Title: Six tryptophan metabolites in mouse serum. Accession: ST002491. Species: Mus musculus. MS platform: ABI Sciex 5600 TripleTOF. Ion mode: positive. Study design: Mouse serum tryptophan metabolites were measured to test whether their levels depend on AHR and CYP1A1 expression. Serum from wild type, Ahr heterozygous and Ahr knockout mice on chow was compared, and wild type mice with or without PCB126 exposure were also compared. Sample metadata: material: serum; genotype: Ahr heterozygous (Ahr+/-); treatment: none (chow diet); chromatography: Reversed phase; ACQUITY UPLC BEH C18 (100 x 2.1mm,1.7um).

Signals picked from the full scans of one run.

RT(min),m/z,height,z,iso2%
4.88,213.1105,6.6e2,-,-
4.88,317.0349,1.9e2,-,-
4.88,285.1319,1.6e2,-,-
4.88,263.1414,1.5e2,-,-
4.88,175.0343,1.4e2,-,-
4.88,231.0094,1.3e2,-,-
4.88,251.9632,1.3e2,-,-
4.88,399.9132,8.5e1,-,-
4.88,314.1447,6.8e1,-,-
4.88,233.0013,5.3e1,-,-
4.92,253.1047,1.0e3,-,-
4.92,308.9623,7.1e2,-,-
4.92,132.0438,6.7e2,-,-
4.92,289.1249,6.3e2,-,-
4.92,492.9715,5.1e2,1,-
4.92,292.9897,3.5e2,-,-
4.92,287.0783,2.8e2,-,-
4.92,195.1003,2.8e2,-,-
4.92,214.0160,2.7e2,-,-
4.92,247.0868,2.7e2,-,-
4.92,377.9295,2.7e2,-,-
4.92,502.9251,2.6e2,-,-
4.92,177.0898,2.4e2,-,-
4.92,304.1307,1.3e2,-,-
4.92,634.9711,1.2e2,-,-
4.92,318.0393,1.0e2,-,-
4.92,349.9884,8.7e1,-,-
4.92,387.8849,8.0e1,-,-
4.92,156.0407,7.1e1,-,-
4.92,737.9156,6.3e1,-,-
4.97,134.0594,9.3e2,1,-
4.97,125.1066,8.5e2,-,-
4.97,232.9769,7.4e2,1,-
4.97,399.9796,2.9e2,-,-
4.97,133.0505,2.9e2,-,-
4.97,265.1008,2.4e2,-,-
4.97,277.0126,2.1e2,-,-
4.97,306.1381,1.5e2,-,-
4.97,612.9189,1.4e2,-,-
4.97,325.9668,1.3e2,-,-
4.97,486.9543,1.2e2,-,-
4.97,193.0833,1.1e2,-,-
4.97,310.9586,1.1e2,-,-
4.97,545.2915,1.1e2,-,-
4.97,284.9387,1.1e2,-,-
4.97,244.9999,1.0e2,-,-
4.97,259.9774,9.7e1,-,-
4.97,194.0185,8.8e1,-,-
4.97,280.0955,6.8e1,-,-
4.97,241.2525,4.9e1,-,-
5.01,543.2773,3.2e2,-,-
5.01,281.0557,1.0e2,-,-
5.01,249.1858,7.0e1,-,-
5.01,273.9551,4.6e1,-,-
5.05,199.0956,2.4e2,-,-
5.05,155.0694,2.1e2,-,-
5.10,171.1118,8.0e2,-,-
5.10,253.1043,6.1e2,-,-
5.10,327.1410,4.2e2,-,-
5.10,215.0876,2.0e2,-,-
5.10,371.9148,8.0e1,-,-
5.14,363.1622,7.6e2,-,-
5.14,515.2814,1.8e2,-,-
5.14,359.2039,1.2e2,-,-
5.14,386.1517,1.0e2,-,-
5.14,436.3435,8.4e1,-,-
5.14,128.9700,7.4e1,-,-
5.18,276.1248,2.5e2,-,-
5.18,185.0802,1.6e2,-,-
5.18,167.0688,1.6e2,-,-
5.18,121.0636,1.1e2,-,-
5.22,169.0848,5.4e2,-,-
5.22,123.0798,4.9e2,-,-
5.22,232.1535,4.2e2,-,-
5.22,151.0743,4.1e2,-,-
5.22,183.1005,3.6e2,-,-
5.22,165.0906,3.1e2,-,-
5.22,119.0855,2.5e2,-,-
5.22,259.1132,2.4e2,-,-
5.22,249.1830,1.7e2,-,-
5.22,182.9606,9.7e1,-,-
5.22,177.0536,7.2e1,-,-
5.22,145.9525,5.6e1,-,-
5.27,171.0990,5.5e2,-,-
5.27,148.0387,1.2e2,-,-
5.27,153.0238,7.3e1,-,-
5.31,485.2728,7.1e2,-,-
5.31,355.1058,7.6e1,-,-
5.35,130.9657,6.5e2,-,-
5.35,249.0705,5.2e2,-,-
5.35,311.1205,4.9e2,-,-
5.35,114.0911,3.4e2,-,-
5.35,347.0370,2.8e2,-,-
5.35,612.3342,1.8e2,-,-
5.35,127.0752,1.5e2,-,-
5.35,173.0775,1.1e2,-,-
5.35,127.0385,6.3e1,-,-
5.40,366.1523,9.6e2,-,-
5.40,654.3443,1.4e2,-,-
5.40,145.9288,5.9e1,-,-
5.40,110.0090,3.9e1,-,-
5.44,183.1017,6.8e2,-,-
5.44,137.0954,2.9e2,-,-
5.44,119.0853,2.1e2,-,-
5.44,371.0994,2.0e2,-,-
5.44,165.0907,1.9e2,-,-
5.44,361.2348,1.6e2,-,-
5.44,351.1021,1.2e2,-,-
5.44,193.1211,6.3e1,-,-
5.48,388.2188,6.2e2,-,-
5.53,723.4014,1.6e2,-,-
5.57,287.1471,1.8e2,-,-
5.57,336.1301,8.4e1,-,-
5.57,308.9609,8.1e1,-,-
5.57,167.1064,7.3e1,-,-
5.61,283.1139,9.8e2,-,-
5.61,243.1219,6.0e2,-,-
5.61,215.1247,5.1e2,-,-
5.61,261.1303,1.4e2,-,-
5.61,216.1279,1.4e2,-,-
5.61,108.0798,6.6e1,-,-
5.61,327.0772,5.8e1,-,-
5.66,114.0907,2.4e2,-,-
5.66,143.9574,1.2e2,-,-
5.66,164.9194,1.2e2,-,-
5.66,207.1023,9.3e1,-,-
5.66,371.3168,8.3e1,-,-
5.66,84.9592,6.9e1,-,-
5.70,159.9635,1.3e2,-,-
5.70,156.9648,1.2e2,-,-
5.70,177.0896,8.5e1,-,-
5.74,312.2376,2.6e2,-,-
5.74,236.9393,1.3e2,-,-
5.79,316.0604,1.0e3,-,-
5.79,303.1414,3.4e2,-,-
5.83,153.0905,1.1e3,-,-
5.83,140.0674,5.6e2,-,-
5.83,209.1157,1.7e2,-,-
5.83,235.0933,1.6e2,-,-
5.87,596.3396,6.5e2,-,-
5.87,265.1024,1.5e2,-,-
5.87,56.0115,1.5e2,-,-
5.92,267.1201,3.3e2,-,-
5.92,438.2361,2.5e2,-,-
5.92,876.4794,1.3e2,-,-
5.96,226.1092,2.8e2,-,-
5.96,199.0952,2.2e2,-,-
6.00,499.2869,8.1e2,-,-
6.00,225.1097,6.4e2,-,-
6.00,126.9611,9.0e1,-,-
6.04,213.1097,7.3e2,-,-
6.04,195.0990,6.2e2,-,-
6.09,121.0643,4.7e2,-,-
6.09,945.5425,1.8e2,-,-
6.09,392.2876,1.5e2,-,-
6.09,145.9287,1.1e2,-,-
6.09,149.0216,1.1e2,-,-
6.13,848.4864,3.8e2,1,-
6.13,239.0892,3.4e2,-,-
6.13,737.4153,2.6e2,-,-
6.13,505.2778,2.5e2,-,-
6.13,860.4849,2.2e2,-,-
6.13,313.1445,2.2e2,-,-
6.13,413.2648,1.8e2,-,-
6.13,279.0932,1.4e2,-,-
6.17,283.1144,5.6e2,-,-
6.17,311.2063,3.6e2,-,-
6.17,343.2168,2.6e2,-,-
6.17,259.1504,2.4e2,-,-
6.17,328.2306,2.4e2,-,-
6.17,516.7605,2.2e2,-,-
6.17,243.1207,1.7e2,-,-
6.17,663.3823,1.4e2,-,-
6.22,253.1039,7.6e2,-,-
6.22,215.1259,4.9e2,-,-
6.22,356.2640,3.4e2,-,-
6.22,373.1475,3.3e2,-,-
6.22,275.1605,2.7e2,-,-
6.22,483.2877,2.4e2,-,-
6.22,720.4238,1.5e2,-,-
6.22,560.8017,1.4e2,-,-
6.22,156.9648,9.0e1,-,-
6.22,209.0789,8.5e1,-,-
6.26,347.1666,2.5e2,-,-
6.26,236.9389,8.3e1,-,-
6.26,133.9269,5.2e1,-,-
6.30,516.2581,1.9e2,-,-
6.35,818.4752,4.1e2,-,-
6.35,283.9680,1.6e2,-,-
6.35,134.0806,6.5e1,-,-
6.39,610.3567,8.9e2,1,-
6.39,272.0338,7.7e2,-,-
6.39,125.0589,6.1e2,-,-
6.39,263.0862,6.1e2,-,-
6.39,842.3720,3.2e2,2,-
6.39,257.0727,2.6e2,-,-
6.39,143.0695,2.6e2,-,-
6.39,267.9959,1.8e2,-,-
6.39,398.7511,1.3e2,-,-
6.39,221.0783,9.9e1,-,-
